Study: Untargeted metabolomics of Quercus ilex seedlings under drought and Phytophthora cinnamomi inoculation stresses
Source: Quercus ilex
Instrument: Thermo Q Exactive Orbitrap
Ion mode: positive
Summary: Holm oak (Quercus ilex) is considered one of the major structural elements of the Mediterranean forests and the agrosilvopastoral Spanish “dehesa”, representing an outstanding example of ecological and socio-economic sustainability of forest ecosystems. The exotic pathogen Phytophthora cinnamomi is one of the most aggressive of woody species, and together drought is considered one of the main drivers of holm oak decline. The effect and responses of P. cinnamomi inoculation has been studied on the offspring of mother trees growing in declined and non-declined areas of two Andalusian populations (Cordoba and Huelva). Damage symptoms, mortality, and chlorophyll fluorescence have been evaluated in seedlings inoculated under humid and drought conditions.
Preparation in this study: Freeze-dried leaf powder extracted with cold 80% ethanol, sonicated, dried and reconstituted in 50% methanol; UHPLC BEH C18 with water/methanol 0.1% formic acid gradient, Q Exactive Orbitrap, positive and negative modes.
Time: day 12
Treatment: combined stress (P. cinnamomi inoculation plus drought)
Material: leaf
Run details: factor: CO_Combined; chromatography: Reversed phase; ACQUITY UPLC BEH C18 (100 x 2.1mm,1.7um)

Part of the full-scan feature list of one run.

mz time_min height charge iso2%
267.122 4.53 1.4e6 1 -
335.133 4.54 4.1e6 1 -
363.143 4.54 3.6e6 1 -
145.086 4.54 3.0e6 1 -
579.204 4.54 1.5e6 1 -
189.127 4.54 1.3e6 1 -
391.138 4.54 1.2e6 1 -
408.128 4.55 4.4e6 1 -
466.149 4.55 1.5e6 - -
155.067 4.55 1.6e6 - -
217.038 4.55 1.5e6 - -
197.117 4.55 1.5e6 - -
249.064 4.55 1.3e6 - -
521.183 4.57 5.9e6 1 4
549.193 4.57 4.9e6 1 6
563.154 4.57 4.7e6 1 7
471.206 4.57 4.0e6 1 5
207.099 4.57 1.3e6 1 -
362.241 4.59 2.2e6 1 -
340.259 4.59 1.6e6 1 -
405.136 4.59 1.6e6 1 -
153.127 4.59 1.7e6 1 -
375.162 4.59 1.5e6 1 -
411.162 4.59 1.3e6 1 -
219.101 4.60 1.2e7 1 -
469.167 4.60 3.1e6 1 -
731.159 4.60 2.8e6 1 11
427.156 4.60 3.2e6 1 -
769.087 4.61 3.0e6 2 -
171.101 4.61 2.8e6 1 -
225.109 4.61 2.3e6 1 -
227.125 4.61 2.0e6 1 -
153.091 4.61 1.8e6 - -
347.148 4.61 1.7e6 1 -
203.127 4.61 1.6e6 1 -
346.149 4.61 1.5e6 - -
187.132 4.61 1.4e6 - -
523.199 4.61 2.6e6 1 -
137.059 4.63 6.7e6 1 -
274.164 4.63 3.0e6 1 -
302.196 4.63 1.0e7 1 -
165.091 4.63 6.9e6 1 -
164.984 4.63 3.7e6 - -
183.101 4.63 2.9e6 1 -
133.065 4.63 2.6e6 1 -
129.054 4.64 3.2e6 - -
289.081 4.64 2.3e6 1 -
151.111 4.65 1.9e6 1 -
173.984 4.65 1.5e6 - -
209.114 4.65 4.2e6 1 -
437.141 4.65 2.3e6 1 -
407.262 4.65 1.3e6 - -
173.028 4.66 6.8e6 - -
126.091 4.66 3.4e6 1 -
467.152 4.67 8.1e6 1 -
449.162 4.67 5.4e6 1 -
505.188 4.67 1.6e6 1 20
277.104 4.67 1.4e6 - -
163.075 4.67 7.2e6 1 -
363.143 4.67 7.0e6 1 -
565.188 4.67 6.5e6 1 6
131.049 4.67 4.5e6 1 -
362.123 4.67 2.7e6 1 -
560.233 4.67 1.5e6 1 -
367.270 4.67 1.4e6 - -
369.190 4.68 4.3e6 1 -
95.085 4.68 2.3e6 - -
394.231 4.68 2.1e6 1 -
179.143 4.68 2.0e6 1 -
165.127 4.68 2.0e6 1 -
445.161 4.68 1.2e6 - -
432.258 4.68 1.1e7 1 4
149.096 4.68 9.4e6 1 -
135.117 4.68 6.9e6 1 -
161.132 4.68 6.0e6 1 -
563.172 4.68 5.7e6 1 -
163.111 4.68 5.3e6 1 -
119.085 4.68 3.4e6 1 -
123.080 4.68 3.0e6 1 -
393.209 4.68 2.6e6 1 -
795.376 4.68 2.6e6 1 -
113.059 4.68 1.9e6 - -
388.253 4.68 1.8e6 1 -
107.085 4.68 1.5e6 - -
155.070 4.68 1.3e6 - -
273.133 4.69 3.8e6 1 -
121.101 4.69 1.8e6 - -
227.164 4.69 1.5e6 - -
225.109 4.69 8.8e6 1 -
185.117 4.69 6.5e6 1 -
295.115 4.69 4.2e6 1 -
195.098 4.69 1.7e6 - -
197.081 4.69 1.3e6 - -
129.054 4.70 3.6e6 - -
167.106 4.70 2.6e6 - -
402.165 4.71 3.6e6 1 -
415.099 4.71 2.5e6 1 -
377.145 4.71 1.9e6 1 13
378.236 4.71 1.4e6 - -
373.146 4.71 1.3e6 - -
147.044 4.71 1.0e7 1 -
265.143 4.71 3.3e6 1 -
410.262 4.71 1.4e6 1 -
209.153 4.72 9.5e6 1 -
549.193 4.72 6.6e6 1 6
179.070 4.72 4.3e6 - -
193.049 4.72 3.5e6 1 -
213.112 4.72 1.6e6 - -
521.183 4.72 1.2e6 1 -
221.153 4.72 9.5e6 1 -
287.148 4.72 7.3e6 1 -
404.227 4.72 5.5e6 1 -
329.120 4.72 4.9e6 1 -
123.117 4.72 4.7e6 1 -
633.107 4.72 3.7e6 1 8
307.138 4.72 3.4e6 1 -
147.116 4.72 3.0e6 1 -
213.077 4.72 2.7e6 - -
369.151 4.72 1.9e6 1 -
356.254 4.72 1.9e6 1 -
211.130 4.72 1.6e6 - -
222.083 4.72 1.5e6 - -
466.227 4.72 1.3e6 1 -
178.086 4.72 1.2e6 - -
203.127 4.73 4.9e6 1 -
239.164 4.73 3.8e6 1 -
465.065 4.73 3.8e6 1 -
145.101 4.73 2.0e6 - -
153.127 4.73 2.0e6 - -
171.116 4.73 1.3e6 - -
449.162 4.73 1.0e7 1 3
273.075 4.73 2.2e6 1 -
443.096 4.73 1.8e6 1 -
335.133 4.73 1.3e6 - -
425.141 4.74 1.9e6 1 -
487.047 4.74 1.4e6 1 -
390.115 4.74 1.1e7 1 3
206.081 4.74 6.9e6 1 -
385.160 4.74 5.7e6 1 -
223.096 4.75 2.1e6 1 -
263.089 4.75 3.5e6 1 -
241.107 4.76 1.3e6 - -
371.167 4.76 1.7e6 1 -
163.039 4.76 1.7e6 1 -
519.146 4.77 2.1e6 1 -
459.162 4.77 1.3e6 1 -
409.110 4.77 4.8e6 1 -
401.159 4.77 3.7e6 - -
315.070 4.77 3.3e6 1 -
475.120 4.77 2.2e6 1 -
325.089 4.77 1.7e6 1 -
283.081 4.77 1.5e6 1 -
419.169 4.77 1.5e6 1 -
407.144 4.78 2.7e6 1 -
393.152 4.78 1.4e6 1 -
470.165 4.78 1.3e6 1 -
153.018 4.78 1.3e6 - -
390.139 4.79 9.1e6 1 3
373.112 4.79 6.6e6 1 -
355.102 4.79 5.1e6 1 -
437.141 4.79 1.5e6 1 -
563.173 4.80 9.6e6 1 5
123.044 4.80 5.4e6 - -
129.054 4.80 4.8e6 - -
169.122 4.80 3.7e6 1 -
309.118 4.80 3.3e6 1 -
471.206 4.80 3.1e6 1 -
488.233 4.80 2.8e6 1 -
334.222 4.80 2.8e6 1 -
217.072 4.80 1.4e6 - -
558.217 4.80 1.4e6 1 -
453.196 4.80 1.3e6 1 -
412.217 4.80 1.2e7 1 4
85.028 4.80 2.4e6 - -
317.138 4.80 2.4e6 1 -
440.248 4.80 1.5e6 1 -
249.133 4.80 1.3e6 - -
195.101 4.81 1.2e6 - -
123.044 4.81 6.0e6 1 -
273.075 4.81 5.2e6 1 -
465.079 4.81 4.0e6 1 -
203.127 4.81 2.0e6 - -
429.209 4.81 1.5e6 1 -
147.065 4.81 1.3e6 - -
151.111 4.82 3.3e6 1 -
419.152 4.82 2.4e6 1 -
131.049 4.82 2.4e6 1 -
133.101 4.82 1.7e6 - -
303.013 4.82 3.7e6 1 -
549.193 4.83 6.9e6 1 7
365.159 4.83 4.8e6 1 -
544.238 4.83 2.3e6 1 -
615.206 4.83 1.5e6 1 -
422.107 4.83 5.0e6 1 -
498.364 4.84 3.0e6 1 -
521.183 4.84 2.7e6 1 -
467.152 4.84 1.0e7 1 -
462.196 4.84 3.5e6 1 -
431.097 4.85 6.1e6 1 5
149.096 4.85 5.0e6 1 -
